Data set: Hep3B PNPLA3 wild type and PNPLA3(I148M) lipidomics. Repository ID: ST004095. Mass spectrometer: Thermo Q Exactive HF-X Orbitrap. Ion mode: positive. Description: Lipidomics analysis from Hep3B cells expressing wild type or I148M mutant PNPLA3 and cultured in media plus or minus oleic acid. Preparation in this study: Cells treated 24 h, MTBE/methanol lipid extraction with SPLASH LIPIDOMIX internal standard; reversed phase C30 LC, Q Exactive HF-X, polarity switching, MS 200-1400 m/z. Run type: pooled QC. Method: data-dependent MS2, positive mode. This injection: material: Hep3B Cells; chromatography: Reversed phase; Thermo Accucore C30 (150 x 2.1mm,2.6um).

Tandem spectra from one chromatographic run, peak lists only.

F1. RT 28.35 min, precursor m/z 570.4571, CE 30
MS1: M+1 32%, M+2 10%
strong (>30%): 62.0794 89.0600 133.0855 155.8387 156.0003 302.7932 338.0720 366.9608 428.3085 461.8122
medium (5-30%): 244.0001

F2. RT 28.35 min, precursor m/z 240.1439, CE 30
strong (>30%): 61.9752 89.0599 94.9597 129.0412 191.9940 195.1224 222.7618 236.9958

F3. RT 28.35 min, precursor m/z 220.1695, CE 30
strong (>30%): 220.1695
medium (5-30%): 168.8952 176.2087 184.9432

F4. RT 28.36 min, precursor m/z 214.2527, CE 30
strong (>30%): 191.0236 214.2527
medium (5-30%): 125.8487

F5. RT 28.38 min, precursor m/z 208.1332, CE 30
strong (>30%): 84.9601 125.9862 143.9966
medium (5-30%): 102.9705 167.0124 190.1221 190.1585 208.1327
weak (<5%): 126.0551 160.0116 162.0065 163.0276 166.0505

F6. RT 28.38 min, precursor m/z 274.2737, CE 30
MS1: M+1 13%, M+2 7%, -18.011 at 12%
strong (>30%): 274.2732
medium (5-30%): 233.0773
weak (<5%): 67.9751 88.0587

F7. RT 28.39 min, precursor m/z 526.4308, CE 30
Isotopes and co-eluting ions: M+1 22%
strong (>30%): 67.9452 89.0600 117.8656 133.0859 210.1928 210.8174 210.8371 256.1019 290.0841 302.7929 421.0294
medium (5-30%): 230.0215 247.1279

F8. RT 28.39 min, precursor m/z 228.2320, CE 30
strong (>30%): 149.0593 228.2321
medium (5-30%): 95.0636 105.0334 119.9754 205.0389

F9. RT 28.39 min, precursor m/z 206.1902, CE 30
strong (>30%): 206.1901
medium (5-30%): 118.0278 126.8692 154.1382 188.1067

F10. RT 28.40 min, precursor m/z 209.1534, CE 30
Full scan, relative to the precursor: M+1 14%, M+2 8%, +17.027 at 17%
strong (>30%): 84.9601 205.8055 209.1532
medium (5-30%): 55.9125 62.0138 74.0956 99.9756 120.9746 162.9526

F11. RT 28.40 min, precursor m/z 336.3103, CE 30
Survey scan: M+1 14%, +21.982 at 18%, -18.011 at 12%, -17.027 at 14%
strong (>30%): 89.0602 111.1311 151.0966 154.1949 238.7696 250.8314 283.7587 302.6773

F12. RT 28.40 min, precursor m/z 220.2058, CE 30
strong (>30%): 220.2056
medium (5-30%): 84.0595 87.9610 138.1394 166.1287 171.8571 183.9658 193.1028 202.1222 203.1277
